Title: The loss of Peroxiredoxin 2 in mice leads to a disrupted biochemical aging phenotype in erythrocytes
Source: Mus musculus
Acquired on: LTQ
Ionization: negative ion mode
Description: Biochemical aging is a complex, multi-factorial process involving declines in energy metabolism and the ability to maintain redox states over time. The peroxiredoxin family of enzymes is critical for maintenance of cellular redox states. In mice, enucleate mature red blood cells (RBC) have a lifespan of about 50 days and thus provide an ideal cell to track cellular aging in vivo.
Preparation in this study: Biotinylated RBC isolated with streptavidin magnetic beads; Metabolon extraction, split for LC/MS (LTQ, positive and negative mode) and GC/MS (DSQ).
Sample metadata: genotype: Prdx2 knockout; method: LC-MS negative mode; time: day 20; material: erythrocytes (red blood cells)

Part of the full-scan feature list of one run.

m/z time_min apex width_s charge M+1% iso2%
203.0 0.63 3.5e3 2 - - -
745.4 0.63 3.2e3 2 1 32 -
260.2 0.63 1.8e3 1 - - -
661.3 0.63 1.6e3 3 - - -
552.9 0.63 1.4e3 4 - - -
485.6 0.63 1.3e3 2 - - -
347.1 0.64 1.1e4 2 - - -
244.0 0.64 8.9e3 2 - - -
808.8 0.64 4.5e3 2 - - -
114.1 0.64 3.0e3 2 - - -
388.9 0.64 2.6e3 2 - - -
237.0 0.64 2.4e3 3 - - -
257.3 0.64 2.3e3 2 - - -
856.2 0.64 1.9e3 2 - - -
843.5 0.64 1.7e3 4 - - -
174.2 0.64 2.7e3 3 - - -
840.5 0.64 2.0e3 4 - - -
291.2 0.65 4.3e3 2 - - -
258.1 0.65 4.3e3 2 - - -
677.1 0.65 4.2e3 3 - - -
128.1 0.65 3.8e3 2 - - -
316.1 0.65 2.7e3 3 - - -
303.7 0.66 1.2e4 2 - - -
357.6 0.66 1.2e4 2 - - -
182.0 0.66 1.2e4 2 - - -
301.7 0.66 1.1e4 1 - - -
148.1 0.66 1.0e4 6 - - -
341.7 0.66 7.8e3 4 - - -
384.0 0.66 6.5e3 2 - - -
380.0 0.66 5.3e3 2 - - -
381.6 0.66 1.3e4 3 - - -
248.7 0.66 8.9e3 3 - - -
300.9 0.66 8.8e3 3 - - -
332.0 0.66 7.8e3 2 - - -
126.1 0.66 5.4e3 2 - - -
294.8 0.67 1.5e4 2 - - -
153.0 0.67 9.0e3 13 - - -
358.7 0.67 9.0e3 3 - - -
567.6 0.68 1.5e4 1 - - -
582.5 0.68 1.4e4 4 - - -
310.8 0.68 1.4e4 3 - - -
664.9 0.68 1.4e4 3 - - -
243.0 0.68 1.3e4 3 - - -
711.6 0.68 1.2e4 2 - - -
380.8 0.68 9.9e3 3 - - -
103.1 0.68 9.7e3 1 - - -
235.0 0.68 1.6e4 2 - - -
685.8 0.68 1.6e4 3 - - -
648.4 0.68 1.5e4 4 - - -
629.7 0.68 1.5e4 2 - - -
532.8 0.68 1.5e4 4 - - -
406.7 0.68 1.5e4 5 - - -
730.2 0.68 1.5e4 5 - - -
525.6 0.68 1.5e4 4 - - -
716.2 0.68 1.5e4 3 - - -
486.7 0.68 1.5e4 6 - - -
728.0 0.68 1.5e4 6 - - -
828.5 0.68 1.5e4 3 - - -
541.6 0.68 1.5e4 2 - - -
268.9 0.68 1.4e4 2 - - -
422.6 0.68 1.4e4 2 - - -
723.6 0.68 1.4e4 5 - - -
844.1 0.68 1.2e4 4 - - -
753.2 0.68 1.2e4 3 - - -
793.9 0.68 1.1e4 6 - - -
691.5 0.69 1.5e4 4 - - -
669.9 0.69 1.5e4 3 - - -
480.8 0.69 1.5e4 4 - - -
802.3 0.69 1.4e4 3 - - -
734.6 0.69 1.4e4 3 - - -
788.5 0.69 1.2e4 4 - - -
942.8 0.69 1.2e4 4 - - -
821.1 0.69 1.0e4 4 - - -
833.9 0.69 1.0e4 5 - - -
320.8 0.69 9.4e3 2 - - -
333.9 0.69 9.1e3 3 - - -
132.0 0.69 8.1e3 5 - - -
722.4 0.70 1.6e4 5 - - -
804.2 0.70 1.5e4 4 - - -
392.7 0.70 1.4e4 3 - - -
684.9 0.70 1.4e4 3 - - -
842.8 0.70 1.4e4 4 - - -
547.4 0.70 1.4e4 4 - - -
885.1 0.70 1.4e4 2 - - -
817.9 0.70 1.4e4 4 - - -
718.2 0.70 1.3e4 2 - - -
583.9 0.70 1.3e4 5 - - -
762.7 0.70 1.3e4 3 - - -
697.5 0.70 1.3e4 5 - - -
776.2 0.70 1.2e4 5 - - -
761.2 0.70 1.2e4 3 - - -
751.2 0.70 1.1e4 3 - - -
499.8 0.70 1.1e4 4 - - -
262.8 0.70 1.0e4 5 - - -
856.6 0.70 9.3e3 4 - - -
926.7 0.70 9.0e3 3 - - -
319.9 0.70 8.2e3 3 - - -
313.9 0.70 1.5e4 3 - - -
647.3 0.70 1.5e4 5 - - -
736.1 0.70 1.4e4 5 - - -
